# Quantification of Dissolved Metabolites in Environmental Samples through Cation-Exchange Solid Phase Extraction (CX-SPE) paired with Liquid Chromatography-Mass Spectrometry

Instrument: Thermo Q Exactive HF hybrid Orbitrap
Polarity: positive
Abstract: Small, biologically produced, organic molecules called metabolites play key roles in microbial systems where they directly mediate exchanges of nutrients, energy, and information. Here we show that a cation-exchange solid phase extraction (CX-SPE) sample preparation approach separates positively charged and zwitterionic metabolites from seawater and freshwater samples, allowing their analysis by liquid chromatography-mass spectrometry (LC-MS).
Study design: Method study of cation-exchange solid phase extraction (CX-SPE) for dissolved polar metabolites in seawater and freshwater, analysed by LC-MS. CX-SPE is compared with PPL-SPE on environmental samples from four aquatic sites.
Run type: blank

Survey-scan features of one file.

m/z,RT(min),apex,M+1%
451.117,6.48,1.7e4,-
113.108,6.49,8.4e4,-
438.179,6.49,3.8e4,-
141.102,6.49,2.7e4,-
288.144,6.49,2.5e4,-
137.082,6.49,2.3e4,-
100.087,6.49,2.2e4,-
181.109,6.49,2.2e4,-
136.971,6.49,2.1e4,-
101.108,6.49,2.1e4,-
143.118,6.49,2.1e4,-
164.093,6.49,2.0e4,-
141.066,6.49,2.0e4,-
181.034,6.49,2.0e4,-
255.207,6.49,1.9e4,-
170.129,6.49,1.7e4,-
210.074,6.49,1.7e4,-
344.228,6.49,1.7e4,-
191.129,6.49,1.5e4,-
136.051,6.51,7.2e4,-
668.157,6.51,7.0e4,-
65.027,6.51,6.1e4,-
126.077,6.51,3.0e4,-
366.211,6.51,2.8e4,-
556.661,6.51,2.7e4,-
458.072,6.51,2.7e4,-
216.124,6.51,1.9e4,-
493.327,6.51,1.7e4,-
381.110,6.51,1.7e4,-
153.102,6.52,2.4e4,-
132.056,6.52,2.2e4,-
108.056,6.52,2.1e4,-
155.082,6.52,2.0e4,-
225.123,6.52,1.9e4,-
663.453,6.52,1.9e4,-
371.327,6.52,1.7e4,-
90.055,6.52,1.7e4,-
406.223,6.52,1.6e4,-
285.973,6.52,1.6e4,-
287.007,6.54,1.3e5,-
674.108,6.54,2.9e4,-
290.073,6.54,2.4e4,-
298.176,6.54,2.3e4,-
217.107,6.54,2.0e4,-
410.374,6.54,1.8e4,-
127.062,6.54,1.5e4,-
318.155,6.54,1.5e4,-
568.565,6.55,2.2e4,-
318.123,6.57,1.3e5,-
202.017,6.57,3.0e4,-
261.955,6.57,2.7e4,-
646.175,6.57,2.4e4,-
244.118,6.57,2.0e4,-
198.112,6.57,1.7e4,-
406.057,6.57,1.7e4,-
164.136,6.57,1.6e4,-
257.152,6.59,1.0e5,-
680.061,6.59,3.1e4,-
468.972,6.59,2.8e4,-
562.612,6.59,2.2e4,-
524.216,6.59,1.9e4,-
123.081,6.60,2.6e4,-
457.069,6.62,1.4e5,-
669.158,6.62,2.8e4,-
138.055,6.62,2.2e4,-
339.264,6.62,1.9e4,-
675.106,6.62,1.6e4,-
336.147,6.63,4.9e4,-
283.165,6.63,2.3e4,-
345.181,6.63,2.1e4,-
94.053,6.63,1.7e4,-
182.118,6.63,1.5e4,-
170.081,6.65,2.3e4,-
113.060,6.65,2.2e4,-
140.071,6.65,1.7e4,-
105.045,6.66,1.0e5,-
126.077,6.66,2.9e4,-
394.234,6.68,2.6e4,-
189.095,6.68,2.0e4,-
149.060,6.68,1.8e4,-
188.128,6.68,1.8e4,-
369.101,6.70,2.2e4,-
165.139,6.70,1.4e4,-
209.129,6.71,1.8e4,-
177.113,6.73,2.0e4,-
210.074,6.74,4.6e4,-
157.170,6.74,4.3e4,-
141.034,6.74,2.7e4,-
540.535,6.74,2.5e4,-
261.121,6.74,2.4e4,-
521.217,6.74,2.0e4,-
137.071,6.74,2.0e4,-
153.066,6.74,2.0e4,-
312.041,6.74,1.7e4,-
100.040,6.74,1.6e4,-
523.232,6.74,1.6e4,-
144.081,6.74,1.5e4,-
304.176,6.74,1.4e4,-
505.221,6.76,5.7e4,-
329.280,6.76,3.8e4,-
138.049,6.76,2.8e4,-
110.080,6.76,1.8e4,-
180.113,6.76,1.8e4,-
86.097,6.77,2.7e4,-
84.081,6.77,2.5e4,-
261.160,6.77,2.4e4,-
135.044,6.77,2.1e4,-
163.087,6.77,1.8e4,-
106.066,6.77,1.8e4,-
286.249,6.79,3.8e4,-
126.055,6.79,3.1e4,-
506.039,6.79,1.8e4,-
324.077,6.79,1.7e4,-
61.068,6.79,1.7e4,-
314.018,6.79,1.6e4,-
82.066,6.79,1.5e4,-
112.062,6.80,3.9e4,-
120.056,6.80,3.2e4,-
162.113,6.80,2.8e4,-
245.113,6.80,2.5e4,-
98.061,6.80,2.3e4,-
182.190,6.80,1.9e4,-
140.107,6.80,1.8e4,-
108.081,6.82,2.2e4,-
185.129,6.82,1.7e4,-
108.045,6.82,1.6e4,-
229.199,6.84,2.9e4,-
136.076,6.84,2.1e4,-
616.264,6.84,1.9e4,-
160.108,6.84,1.5e4,-
318.155,6.84,1.5e4,-
159.028,6.85,4.6e4,-
506.206,6.85,3.5e4,-
358.162,6.85,2.3e4,-
89.108,6.85,2.1e4,-
302.139,6.85,1.9e4,-
215.088,6.85,1.8e4,-
141.066,6.85,1.7e4,-
388.197,6.85,1.7e4,-
288.145,6.85,1.5e4,-
85.051,6.85,1.5e4,-
148.112,6.87,2.6e4,-
98.097,6.87,2.1e4,-
136.971,6.87,1.7e4,-
381.109,6.87,1.6e4,-
90.055,6.88,2.2e4,-
268.155,6.88,1.7e4,-
317.171,6.88,1.6e4,-
580.688,6.88,1.6e4,-
130.061,6.88,1.4e4,-
105.045,6.90,1.1e5,-
150.113,6.90,2.9e4,-
148.097,6.90,2.8e4,-
371.229,6.90,2.4e4,-
164.093,6.90,2.1e4,-
108.056,6.90,2.1e4,-
150.091,6.90,2.0e4,-
217.089,6.90,1.9e4,-
152.107,6.90,1.7e4,-
262.144,6.91,2.0e4,-
224.092,6.91,1.9e4,-
164.136,6.91,1.6e4,-
421.124,6.91,1.4e4,-
85.040,6.93,1.9e4,-
182.118,6.93,1.8e4,-
121.076,6.95,2.1e4,-
164.046,6.95,2.0e4,-
177.113,6.95,1.8e4,-
216.124,6.95,1.7e4,-
245.150,6.95,1.5e4,-
210.185,6.95,1.5e4,-
126.078,6.96,4.6e4,-
109.102,6.96,2.0e4,-
335.158,6.96,2.0e4,-
181.109,6.96,1.9e4,-
91.042,6.98,2.2e4,-
211.169,6.98,1.7e4,-
119.090,6.99,1.8e4,-
155.082,6.99,1.5e4,-
193.095,7.01,9.5e4,-
281.150,7.01,3.8e4,-
512.504,7.01,2.2e4,-
146.118,7.01,1.9e4,-
416.215,7.01,1.9e4,-
314.179,7.01,1.9e4,-
444.167,7.01,1.8e4,-
714.211,7.01,1.4e4,-
198.112,7.02,1.7e4,-
94.053,7.02,1.7e4,-
251.223,7.04,3.1e4,-
551.210,7.04,2.4e4,-
194.129,7.04,2.0e4,-
153.066,7.04,2.0e4,-
170.129,7.04,1.9e4,-
138.969,7.04,1.8e4,-
381.109,7.04,1.5e4,-
448.164,7.04,1.4e4,-
484.058,7.05,1.9e4,-
88.022,7.05,1.7e4,-
140.986,7.07,2.5e4,-
140.071,7.07,1.8e4,-
208.181,7.07,1.5e4,-
250.941,7.09,2.5e4,-
244.118,7.09,2.3e4,-
179.118,7.09,2.2e4,-
243.134,7.09,2.1e4,-
211.867,7.09,1.6e4,-
118.123,7.10,8.3e4,-
580.687,7.10,2.4e4,-
89.060,7.10,1.9e4,-
421.049,7.10,1.6e4,-
209.129,7.12,2.1e4,-
85.040,7.12,1.9e4,-
658.249,7.12,1.7e4,-
149.014,7.12,1.6e4,-
421.173,7.12,1.5e4,-
108.081,7.13,1.9e4,-
105.034,7.13,1.8e4,-
128.071,7.15,6.0e4,-
189.020,7.15,2.5e4,-
279.159,7.15,2.5e4,-
318.301,7.15,2.0e4,-
564.259,7.15,2.0e4,-
185.129,7.15,1.8e4,-
153.066,7.16,2.4e4,-
540.535,7.16,2.0e4,-
184.108,7.16,1.8e4,-
255.207,7.16,1.6e4,-
247.166,7.16,1.6e4,-
132.056,7.16,1.6e4,-
370.187,7.16,1.5e4,-
126.077,7.18,3.5e4,-
158.118,7.18,2.7e4,-
407.050,7.18,2.5e4,-
181.033,7.18,2.5e4,-
217.107,7.18,1.9e4,-
410.374,7.18,1.9e4,-
188.128,7.18,1.7e4,-
317.171,7.20,2.0e4,-
551.709,7.20,2.0e4,-
431.385,7.20,1.8e4,-
149.060,7.20,1.7e4,-
392.192,7.20,1.5e4,-
137.082,7.21,2.6e4,-
168.063,7.21,2.6e4,-
207.124,7.21,2.4e4,-
319.055,7.21,2.4e4,-
114.103,7.21,2.3e4,-
462.143,7.21,1.8e4,-
98.097,7.21,1.7e4,-
151.033,7.21,1.7e4,-
135.067,7.21,1.7e4,-
180.109,7.21,1.6e4,-
176.140,7.21,1.6e4,-
152.118,7.21,1.5e4,-
313.143,7.23,2.5e4,-
178.108,7.23,2.1e4,-
366.211,7.23,2.1e4,-
100.051,7.23,1.9e4,-
82.066,7.23,1.7e4,-
477.226,7.23,1.7e4,-
82.945,7.24,2.2e4,-
170.129,7.24,1.9e4,-
225.123,7.24,1.8e4,-
202.108,7.24,1.7e4,-
245.095,7.26,2.3e4,-
100.040,7.26,1.8e4,-
146.081,7.27,3.6e4,-
91.095,7.27,3.0e4,-
163.087,7.27,1.7e4,-
76.076,7.29,5.4e4,-
136.076,7.29,1.9e4,-
680.480,7.29,1.8e4,-
416.214,7.29,1.8e4,-
318.170,7.29,1.7e4,-
189.066,7.30,3.8e4,-
474.646,7.30,2.8e4,-
312.041,7.30,2.3e4,-
155.082,7.30,1.7e4,-
166.050,7.30,1.7e4,-
444.167,7.30,1.6e4,-
478.222,7.30,1.5e4,-
105.045,7.32,1.0e5,-
111.044,7.32,3.3e4,-
144.928,7.32,2.6e4,-
399.347,7.32,2.6e4,-
452.322,7.32,2.4e4,-
349.994,7.32,2.2e4,-
522.249,7.32,2.0e4,-
101.108,7.32,1.9e4,-
314.179,7.32,1.7e4,-
714.211,7.32,1.6e4,-
371.229,7.32,1.6e4,-
369.101,7.34,2.5e4,-
179.064,7.34,2.1e4,-
403.234,7.34,1.8e4,-
111.081,7.34,1.6e4,-
493.327,7.34,1.6e4,-
233.112,7.34,1.6e4,-
394.234,7.34,1.5e4,-
135.055,7.35,2.5e4,-
109.040,7.35,1.9e4,-
127.050,7.37,3.8e4,-
410.184,7.37,3.6e4,-
368.601,7.37,3.3e4,-
151.033,7.37,1.8e4,-
108.081,7.37,1.8e4,-
140.034,7.38,8.5e4,-
97.065,7.38,2.5e4,-
412.993,7.38,2.2e4,-
138.969,7.38,1.8e4,-
105.045,7.40,1.2e5,-
96.058,7.40,2.7e4,-
102.055,7.41,1.6e4,-
115.095,7.41,1.5e4,-
131.163,7.43,2.7e4,-
422.203,7.43,2.5e4,-
659.287,7.44,2.2e4,-
448.165,7.44,2.1e4,-
427.155,7.44,1.8e4,-
257.165,7.44,1.8e4,-
247.166,7.44,1.8e4,-
141.066,7.46,4.1e4,-
211.295,7.46,2.7e4,-
112.040,7.46,2.5e4,-
522.248,7.46,2.1e4,-
245.150,7.46,2.1e4,-
165.139,7.46,1.8e4,-
167.082,7.46,1.7e4,-
421.234,7.46,1.6e4,-
358.162,7.48,2.8e4,-
239.149,7.48,2.3e4,-
113.084,7.48,2.1e4,-
140.057,7.48,1.9e4,-
170.027,7.48,1.8e4,-
382.201,7.49,3.9e4,-
227.205,7.49,2.9e4,-
189.020,7.49,2.5e4,-
175.098,7.49,2.4e4,-
229.199,7.49,2.4e4,-
64.016,7.51,7.9e4,-
77.039,7.51,1.5e4,-
230.048,7.52,1.1e5,-
249.124,7.52,3.7e4,-
117.102,7.52,3.5e4,-
61.068,7.52,3.2e4,-
579.277,7.52,2.7e4,-
68.050,7.52,2.5e4,-
143.118,7.52,2.2e4,-
252.940,7.52,1.8e4,-
421.200,7.54,8.7e4,-
615.262,7.54,7.6e4,-
218.970,7.54,5.7e4,-
150.965,7.54,5.5e4,-
90.916,7.54,4.5e4,-
114.103,7.54,4.5e4,-
464.993,7.54,4.4e4,-
180.831,7.54,3.9e4,-
137.082,7.54,3.5e4,-
261.121,7.54,3.1e4,-
181.140,7.54,2.9e4,-
148.097,7.54,2.7e4,-
100.087,7.54,2.6e4,-
100.040,7.54,2.5e4,-
181.642,7.54,2.4e4,-
91.042,7.54,2.3e4,-
121.076,7.54,2.3e4,-
88.022,7.54,2.2e4,-
138.055,7.54,1.9e4,-
99.067,7.54,1.8e4,-
256.264,7.54,1.7e4,-
104.969,7.55,4.9e4,-
232.062,7.55,3.5e4,-
139.098,7.55,3.0e4,-
275.104,7.55,2.8e4,-
100.051,7.55,2.7e4,-
193.002,7.55,2.5e4,-
141.113,7.55,2.5e4,-
564.259,7.55,2.2e4,-
163.001,7.57,4.7e4,-
291.112,7.57,4.6e4,-
126.077,7.57,4.2e4,-
396.169,7.57,4.0e4,-
108.056,7.57,3.6e4,-
398.125,7.57,3.3e4,-
101.108,7.57,3.1e4,-
113.060,7.57,2.7e4,-
381.109,7.57,2.6e4,-
153.077,7.57,2.6e4,-
67.030,7.57,2.1e4,-
141.102,7.57,2.1e4,-
135.044,7.57,2.0e4,-
105.045,7.58,1.2e5,-
439.211,7.58,5.1e4,-
430.058,7.58,4.7e4,-
120.056,7.58,4.2e4,-
368.601,7.58,4.1e4,-
227.201,7.58,4.0e4,-
385.197,7.58,4.0e4,-
399.972,7.58,3.5e4,-
